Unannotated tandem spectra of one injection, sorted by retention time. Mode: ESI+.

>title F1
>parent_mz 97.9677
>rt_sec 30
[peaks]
97.9683=429 96.0095=118 90.9478=39 90.0066=60 87.0038=1000
82.9955=69 77.9990=371 74.9526=56

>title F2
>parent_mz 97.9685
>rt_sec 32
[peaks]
97.9678=237 96.0086=345 88.0042=53 87.0035=1000 86.0072=127
82.9976=53 77.9983=229 74.9534=83

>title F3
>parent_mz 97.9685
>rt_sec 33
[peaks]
97.9683=255 96.0092=424 87.0036=1000 84.9473=147 82.9953=69
77.9983=188

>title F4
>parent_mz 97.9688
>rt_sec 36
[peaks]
97.9706=197 96.0107=478 88.0041=67 87.0036=1000 85.9984=64
80.9443=54 79.0219=86 78.9845=41

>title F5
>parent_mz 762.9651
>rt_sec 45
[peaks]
740.9971=106 740.9539=151 739.9625=1000 723.9569=144 722.9492=144
721.9590=978 696.9773=181 695.9821=394 677.9608=520 675.9767=149
602.0239=398 562.0369=87 540.0005=307 519.9982=111 518.0067=134
451.9892=87 443.9036=84 353.9451=126

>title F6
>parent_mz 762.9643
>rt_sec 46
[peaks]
740.9543=237 739.9635=1000 737.9196=73 722.9566=140 721.9500=906
719.9586=72 696.0212=72 695.9728=224 693.9728=81 677.9624=423
675.9576=78 622.0247=134 602.0200=335 582.0156=129 540.0054=140
477.9862=111 475.9928=83 335.9631=97

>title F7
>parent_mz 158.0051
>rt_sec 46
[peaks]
158.0041=219 146.9592=81 145.9410=65 144.9660=41 138.9040=54
135.9440=173 130.8570=43 128.9496=403 126.9594=55 125.0024=263
117.9335=156 116.9740=371 114.9713=55 111.9658=51 106.9911=1000
97.9668=57 83.0488=48 78.9957=70

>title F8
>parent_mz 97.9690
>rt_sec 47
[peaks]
97.9678=294 96.0097=219 90.9882=110 90.9443=79 87.0041=1000
86.8878=168 85.9994=116 82.9956=161 78.9969=103 77.9975=579

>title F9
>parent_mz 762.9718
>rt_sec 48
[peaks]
739.9629=684 737.9280=136 722.9600=242 721.9539=1000 695.9728=359
678.9725=162 677.9634=569 677.8754=128 622.0456=122 603.0466=133
602.0237=410 540.0032=181 425.8929=136 393.9755=176 373.9645=149
372.9564=112 289.9461=160 164.9845=149

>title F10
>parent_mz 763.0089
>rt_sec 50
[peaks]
741.9713=78 740.9700=121 739.9662=1000 737.9633=98 722.9501=102
721.9629=592 721.8878=102 719.9476=98 701.9626=84 695.9678=262
678.9665=96 677.9683=488 602.0261=402 582.0408=102 477.9868=88
451.2581=88 373.9638=109 267.9355=86

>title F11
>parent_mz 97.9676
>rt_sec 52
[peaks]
97.9702=193 96.0085=552 95.0006=68 90.9483=106 87.0040=1000
86.0066=79 82.9969=177 77.9989=421 77.0009=122

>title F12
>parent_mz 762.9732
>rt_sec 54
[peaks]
741.9633=136 740.9698=236 739.9702=982 721.9527=1000 695.9664=427
691.9436=117 677.9611=670 602.0147=347 540.0073=330 538.0162=107
499.9842=112 477.9853=131 455.9851=251 413.9729=131 393.9723=149
373.9664=122 333.9532=208 311.9428=122

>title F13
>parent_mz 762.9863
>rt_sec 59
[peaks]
741.9774=122 740.9891=200 739.9540=1000 722.9651=168 721.9538=708
696.9691=120 695.9710=435 677.9648=658 675.9611=108 602.0283=244
564.0235=97 540.0055=170 519.9991=103 509.9028=120 477.9808=108
331.9572=108 329.9542=117 267.9375=99

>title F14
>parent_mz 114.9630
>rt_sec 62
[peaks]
108.9557=66 102.9441=42 100.9432=221 90.9474=1000 75.0253=59

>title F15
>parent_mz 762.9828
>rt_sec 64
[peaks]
741.9752=95 740.9777=152 739.9654=1000 722.9595=253 721.9564=661
721.8859=104 719.9187=95 696.9741=211 695.9739=615 677.9639=526
602.0222=355 540.0065=185 517.9858=101 502.0337=108 435.9787=154
415.9684=128 414.1624=93 290.9317=119

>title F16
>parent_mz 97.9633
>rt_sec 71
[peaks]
96.0076=265 95.0107=121 90.9471=84 87.0037=1000 86.0070=248
82.9971=182 77.9991=663 77.0022=153

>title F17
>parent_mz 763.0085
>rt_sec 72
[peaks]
742.9540=74 740.9671=137 739.9660=1000 722.9516=251 721.9556=620
696.9858=133 695.9863=185 677.9694=258 617.9471=93 603.0281=103
602.0324=215 540.0035=215 519.9913=119 477.9899=195 455.9879=117
396.9640=87 393.9699=151 331.9489=76

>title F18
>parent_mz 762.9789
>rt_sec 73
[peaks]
741.9675=118 740.9712=347 739.9689=1000 737.9616=128 722.9672=204
721.9555=579 695.9688=360 677.9648=503 655.9639=122 603.0288=97
602.0277=453 540.0079=322 520.0003=139 518.0049=149 457.9921=128
455.9828=194 393.9815=99 229.9228=152

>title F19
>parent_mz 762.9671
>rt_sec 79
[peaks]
740.9724=223 739.9612=880 721.9557=1000 719.9694=123 696.9809=292
695.9761=825 693.9720=100 677.9669=501 603.0314=106 602.0235=618
582.0096=100 541.0031=100 540.0071=287 537.9940=134 499.9985=123
478.0077=170 351.9642=161 287.9507=153

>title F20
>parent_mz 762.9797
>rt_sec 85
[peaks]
740.9671=195 739.9592=1000 737.9549=126 722.9573=148 721.9553=583
719.9559=141 695.9825=355 695.9332=98 678.9627=131 677.9641=526
675.9642=109 602.0190=581 582.0132=133 540.0070=236 475.9811=114
455.9912=126 393.9765=188 359.8807=136

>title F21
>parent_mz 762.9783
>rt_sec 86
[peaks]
741.9649=88 740.9664=195 739.9612=1000 737.9548=73 722.9691=276
721.9561=871 719.9619=87 695.9708=336 678.9641=90 677.9622=478
675.9977=90 622.0421=91 602.0259=241 540.0049=145 518.0027=108
477.9985=90 455.9858=133 311.9492=72

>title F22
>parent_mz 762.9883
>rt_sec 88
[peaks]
740.9614=265 739.9724=801 722.9600=116 721.9521=1000 695.9711=331
678.9740=126 677.9713=391 676.3058=93 619.1265=89 602.0175=368
541.0170=83 540.0118=99 520.0089=95 507.9155=101 371.9735=95
289.9420=77 267.9404=120 266.9333=79

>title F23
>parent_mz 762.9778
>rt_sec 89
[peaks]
740.9799=149 739.9658=1000 723.9609=128 722.9558=195 721.9560=798
719.9592=153 696.9711=191 695.9838=272 693.9619=153 678.9696=146
677.9592=640 602.0168=456 540.0038=351 477.9896=202 413.9819=158
373.9622=163 336.9513=153 311.9460=105

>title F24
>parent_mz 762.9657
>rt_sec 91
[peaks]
740.9686=219 739.9689=1000 737.9724=134 737.9106=99 722.9448=122
721.9572=601 719.9557=99 695.9756=448 678.9689=120 677.9677=667
653.9447=104 602.0174=448 540.0010=259 520.0023=111 455.9803=189
415.9762=104 393.9700=152 247.9310=95

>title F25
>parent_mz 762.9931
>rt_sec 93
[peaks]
740.9698=282 739.9675=1000 738.9814=148 737.9535=145 723.9556=202
722.9456=137 721.9537=935 695.9705=370 678.9673=131 677.9637=519
602.0181=846 540.0132=313 518.0027=142 475.9960=191 457.9902=151
413.9842=137 373.9641=128 332.9366=140

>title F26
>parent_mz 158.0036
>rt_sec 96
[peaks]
157.9996=434 153.9583=55 146.9618=84 145.9404=142 141.9553=53
139.9635=91 135.9433=301 134.9841=50 133.9478=53 130.8762=55
128.9512=733 125.9597=57 125.0023=539 117.9347=185 116.9759=541
114.9745=71 112.9539=57 106.9913=1000

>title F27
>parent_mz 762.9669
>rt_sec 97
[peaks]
741.9689=142 740.9628=325 739.9651=1000 722.9656=217 721.9525=680
695.9696=296 678.9466=106 677.9681=436 675.9564=133 637.9586=117
603.0369=113 602.0195=648 540.0042=242 518.0002=214 477.9833=228
455.9973=124 373.9651=133 269.9380=140

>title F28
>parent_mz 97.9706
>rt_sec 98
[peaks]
97.9685=234 96.0098=137 87.0034=1000 84.9483=65 82.9989=77
77.9988=202

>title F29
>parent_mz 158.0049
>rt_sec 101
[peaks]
158.0036=649 153.9508=164 146.9626=154 145.9410=106 135.9445=386
134.9977=93 133.9675=91 131.9706=93 129.9794=99 129.0215=106
128.9487=1000 125.0048=295 124.9670=141 117.9786=93 117.9423=144
116.9744=331 114.9713=323 106.9908=765

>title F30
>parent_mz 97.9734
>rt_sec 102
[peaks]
96.0110=148 95.9526=95 95.0124=79 90.9893=109 87.0045=1000
86.0023=138 77.9969=191 76.9967=122

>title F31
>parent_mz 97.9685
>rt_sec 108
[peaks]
97.9668=307 96.0087=112 95.0105=193 90.9475=94 87.0037=1000
77.9946=56

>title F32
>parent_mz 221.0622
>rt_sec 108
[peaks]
214.9261=142 211.8625=149 196.9211=284 186.0886=1000 185.0855=508
184.9265=239 179.8777=187 175.9892=142 173.9537=224 170.0763=314
165.8847=157 163.0391=284 140.9388=216 137.9624=239 134.9587=187
110.9650=254 109.0972=209 95.0770=179

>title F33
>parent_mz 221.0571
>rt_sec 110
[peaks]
221.0592=1000 206.9221=43 203.8695=42 196.9678=73 196.9525=64
188.9740=52 186.2278=69 186.0860=352 185.0835=45 180.9444=45
178.9405=50 175.0023=71 163.0693=45 152.9519=42 141.9595=68
139.9639=120 135.0514=57 108.0667=47

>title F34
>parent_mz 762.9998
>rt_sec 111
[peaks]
741.9542=109 740.9657=250 739.9619=1000 722.9464=157 722.0214=117
721.9496=410 696.9930=152 695.9780=537 678.9563=261 677.9564=502
602.0139=505 540.0122=314 519.9945=120 477.9884=128 435.9747=114
373.9635=106 371.9731=114 286.9407=128

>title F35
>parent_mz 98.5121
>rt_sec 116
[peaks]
96.0082=323 90.0068=37 87.1212=37 87.0678=57 87.0044=1000
86.0074=49 82.9953=103 79.9989=59 78.9976=62 77.9987=330
76.9991=123

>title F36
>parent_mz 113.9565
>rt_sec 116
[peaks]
108.9586=135 100.9424=507 91.0555=21 90.9467=1000 85.9457=29

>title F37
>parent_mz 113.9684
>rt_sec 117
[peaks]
108.9579=51 103.0226=23 101.9391=20 100.9432=476 97.0644=33
90.9472=1000

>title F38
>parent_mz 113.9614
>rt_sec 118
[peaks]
113.9629=1000 108.9580=76 100.9429=288 98.9475=15 95.0344=13
94.0116=23 90.9477=456 89.9467=13 79.9971=25

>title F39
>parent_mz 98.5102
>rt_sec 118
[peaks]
96.0084=298 90.9488=111 88.0043=100 87.0031=1000 84.9473=149
78.9979=80 77.9989=211

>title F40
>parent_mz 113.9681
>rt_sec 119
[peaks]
108.9581=108 101.9410=37 100.9423=593 90.9476=1000 89.9488=23

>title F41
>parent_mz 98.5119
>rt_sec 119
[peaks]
96.0097=177 90.9461=44 90.8636=55 88.0020=52 87.0038=1000
86.0071=86 82.9962=85 79.0019=34 77.9991=450

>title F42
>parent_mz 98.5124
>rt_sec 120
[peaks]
97.0093=100 96.0089=290 92.9513=32 89.9436=62 89.8766=26
88.0035=29 87.0040=1000 82.9968=116 77.9981=167 74.9504=30

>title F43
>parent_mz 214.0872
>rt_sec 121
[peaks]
214.0858=1000 212.0654=113 210.9111=83 195.9212=110 186.0498=75
179.9916=80 173.9808=86 172.9764=59 172.9562=161 161.0970=51
150.9530=150 150.9284=59 149.9415=233 148.0145=54 143.9971=102
131.9303=252 125.9857=287 84.9566=72

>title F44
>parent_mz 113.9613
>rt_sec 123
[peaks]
113.9631=1000 111.0449=12 108.9593=21 100.9425=174 100.0059=12
90.9470=464 90.9137=6

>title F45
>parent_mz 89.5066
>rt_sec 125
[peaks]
88.0052=13 87.0042=1000 86.0062=38 82.9962=19 77.9983=291

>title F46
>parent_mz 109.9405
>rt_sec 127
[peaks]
109.9436=52 108.0113=42 100.9488=73 100.0186=58 99.9478=320
99.0118=198 97.0080=53 96.8811=38 96.0104=318 95.0111=53
90.9482=185 88.0034=132 87.0468=47 87.0033=1000 86.0043=47
82.9974=160 78.9992=62 77.9988=437

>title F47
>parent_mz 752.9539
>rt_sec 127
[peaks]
747.9492=139 731.9374=436 730.9390=114 729.9308=1000 727.9326=156
713.9234=88 711.9274=523 710.9442=114 709.9720=107 673.7544=102
602.0297=107 540.0067=231 477.9897=105 457.9857=85 373.9599=114
329.1270=88 289.0051=85 129.0568=97

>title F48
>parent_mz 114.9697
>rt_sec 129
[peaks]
114.9687=72 112.0170=56 108.9577=72 100.9430=506 92.9482=38
91.9385=31 90.9475=1000 74.9338=28

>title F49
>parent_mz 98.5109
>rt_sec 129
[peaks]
96.9989=51 96.0086=310 90.9475=62 87.0037=1000 86.0085=89
82.9963=52 79.0152=27 77.9985=167

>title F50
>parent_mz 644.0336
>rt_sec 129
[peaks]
642.5021=768 641.5035=605 641.4283=535 639.9379=558 603.0248=814
601.9960=768 580.1716=791 568.2952=558 560.7231=721 543.3481=1000
541.9985=535 480.0174=605 479.1240=558 392.8662=628 352.8629=837
336.8793=581 313.7274=768 204.0883=535

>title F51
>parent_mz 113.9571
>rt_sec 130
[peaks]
108.9543=56 101.0244=58 100.9419=902 100.8919=37 91.0082=41
90.9471=1000 88.9924=82 88.9485=60

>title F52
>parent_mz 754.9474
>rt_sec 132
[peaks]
752.9817=150 749.9359=111 731.9280=228 730.9327=216 729.9369=1000
713.9605=111 711.9410=266 709.1643=123 708.4582=111 687.6169=108
622.0344=132 616.2945=117 602.0450=126 540.0137=240 519.9924=129
499.9936=153 395.9656=111 331.9573=129

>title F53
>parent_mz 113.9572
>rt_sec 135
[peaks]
108.9587=51 107.9761=27 100.9907=21 100.9446=370 100.0029=44
94.0013=39 91.9439=37 90.9469=1000 87.1098=40 83.0605=28
81.9958=26 74.9535=39

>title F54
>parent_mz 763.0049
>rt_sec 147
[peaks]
740.9722=305 739.9567=1000 737.9734=218 721.9573=535 702.9497=144
695.9784=239 677.9675=307 676.9794=109 622.0290=109 602.0196=296
564.0256=115 540.0098=181 393.9671=376 335.1873=103 333.0036=103
246.9088=115 186.9654=207 178.8498=115

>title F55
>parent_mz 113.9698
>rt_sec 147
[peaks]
108.9565=65 100.9438=493 91.9489=16 90.9473=1000

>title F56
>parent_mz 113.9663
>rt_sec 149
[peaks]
113.9633=1000 108.9582=34 101.9403=16 100.9438=160 100.9150=9
99.0041=15 91.9633=8 91.9506=17 90.9473=404

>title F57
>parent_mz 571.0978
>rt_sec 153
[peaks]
303.0703=50 302.0751=147 301.0733=1000 294.0182=31 293.0134=215
279.0909=55

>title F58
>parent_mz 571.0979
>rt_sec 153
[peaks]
303.0709=59 302.0750=157 301.0733=1000 295.0072=13 294.0154=21
293.0142=253 279.0941=12 226.0299=10

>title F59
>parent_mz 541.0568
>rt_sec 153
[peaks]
273.0275=74 272.0338=130 271.0316=1000 158.0092=18 157.0152=17
156.0110=404 116.0267=12 108.0443=17

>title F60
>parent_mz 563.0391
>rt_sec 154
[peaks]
345.0002=59 326.9915=93 311.0238=62 309.9817=25 308.9817=52
295.0126=73 294.0149=136 293.0136=1000 285.0968=40 279.0906=168
273.0304=44 272.0335=33 271.0342=132 253.9934=48 235.9759=30
204.0415=19 157.0108=20 156.0105=90

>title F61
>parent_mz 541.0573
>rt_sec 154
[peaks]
274.0344=13 273.0267=69 272.0320=134 271.0323=1000 158.0070=24
157.0133=39 156.0116=416 116.0274=12 108.0443=20 92.0482=12

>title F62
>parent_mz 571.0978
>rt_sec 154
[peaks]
303.0706=57 302.0760=153 301.0735=1000 295.0165=13 294.0208=13
294.0036=12 293.0127=212 156.0095=13

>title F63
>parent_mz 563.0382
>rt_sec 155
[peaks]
546.8855=90 544.1608=110 524.8741=110 518.8071=110 514.7095=97
474.8918=124 467.8676=90 437.9207=90 405.7049=100 321.0261=107
313.9518=110 311.0573=114 311.0093=100 294.0138=203 293.0130=1000
289.9495=110 151.1769=145 115.9579=121

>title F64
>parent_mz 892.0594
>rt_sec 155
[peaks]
691.6254=28 649.1416=29 629.0066=25 624.0387=41 623.0342=86
622.0275=1000 558.0146=33 540.0002=87 393.9692=22 310.0316=23
273.0330=56 272.0316=52 271.0332=406 269.9328=42 267.0402=27
248.9783=23 245.9410=24 156.0111=126

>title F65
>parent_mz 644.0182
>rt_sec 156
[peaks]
644.0189=1000 642.0143=101 641.5172=127 641.0005=118 619.9563=98
607.7910=84 604.0211=127 602.0285=150 585.8335=87 571.7467=101
570.3196=104 559.1428=95 541.8040=95 523.9017=87 487.7423=84
400.8912=81 361.8186=127 338.8480=81

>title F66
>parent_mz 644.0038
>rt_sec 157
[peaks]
644.0132=1000 641.0377=149 640.9953=141 602.0207=130 590.5574=102
568.6213=74 521.9827=74 509.3499=107 483.3869=80 483.1441=110
481.4414=69 479.1319=85 471.7923=99 407.1786=66 396.7224=69
366.6940=66 361.8236=80 339.1289=69

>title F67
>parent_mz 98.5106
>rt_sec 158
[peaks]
97.0093=72 96.0113=151 90.9874=69 90.9465=94 88.0044=116
87.0027=1000 82.9975=276 77.9982=361

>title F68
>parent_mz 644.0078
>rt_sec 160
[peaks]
644.0123=1000 641.9575=85 641.0071=158 623.0002=96 622.0396=99
608.3546=76 602.0204=163 580.4273=70 579.2781=93 579.2070=82
575.6117=107 524.6649=96 492.2353=79 402.2943=82 338.9700=73
251.8233=93 245.9421=76 227.7998=93

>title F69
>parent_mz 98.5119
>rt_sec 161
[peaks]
96.0088=345 90.9468=218 87.0035=1000 86.0050=103 82.9971=89
79.9936=89 78.9977=100 78.0004=192

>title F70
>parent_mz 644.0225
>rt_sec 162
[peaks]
644.0140=1000 641.5137=193 641.0073=281 639.2303=108 609.4103=101
602.0228=247 591.8459=122 576.2137=112 568.1727=112 550.0215=128
539.0248=152 525.9951=91 465.7320=105 465.6955=115 462.9943=95
414.7286=84 380.7221=91 244.8639=88

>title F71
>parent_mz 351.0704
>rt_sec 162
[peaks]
351.0716=656 347.1859=66 346.9972=86 339.1620=66 339.0023=71
329.9373=89 328.7164=81 311.1720=69 289.9547=69 276.9841=97
275.9073=71 244.9170=102 210.0190=74 205.0830=99 173.0967=1000
172.0853=69 164.1500=79 146.9538=66

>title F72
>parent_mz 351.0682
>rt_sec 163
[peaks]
351.0690=1000 349.1834=116 349.1547=55 349.0042=68 346.8012=68
330.8621=63 320.9908=57 319.9943=61 307.8541=61 306.8191=57
304.0905=84 299.0015=57 222.8719=63 215.1140=86 173.0965=987
172.0896=78 152.0740=59 139.1143=63

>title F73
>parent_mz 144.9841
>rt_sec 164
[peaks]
144.9823=421 133.9587=48 132.0356=40 131.9622=596 122.0209=36
121.9660=1000 119.9690=48 117.9816=58 86.9534=34 74.9499=56

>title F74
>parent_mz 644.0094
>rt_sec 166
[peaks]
644.0107=1000 641.0149=367 629.0754=121 611.6545=158 609.6104=125
602.0195=131 601.1663=125 563.3402=94 563.3004=94 540.0060=111
527.7987=88 447.7018=101 393.9712=101 331.7438=98 276.8939=141
271.8629=91 193.0275=88 178.9046=111

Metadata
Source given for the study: Homo sapiens
Instrument: maXis
Study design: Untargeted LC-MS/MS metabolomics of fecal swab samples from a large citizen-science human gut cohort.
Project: AmericanGut3K dataset
Tags: Fecal
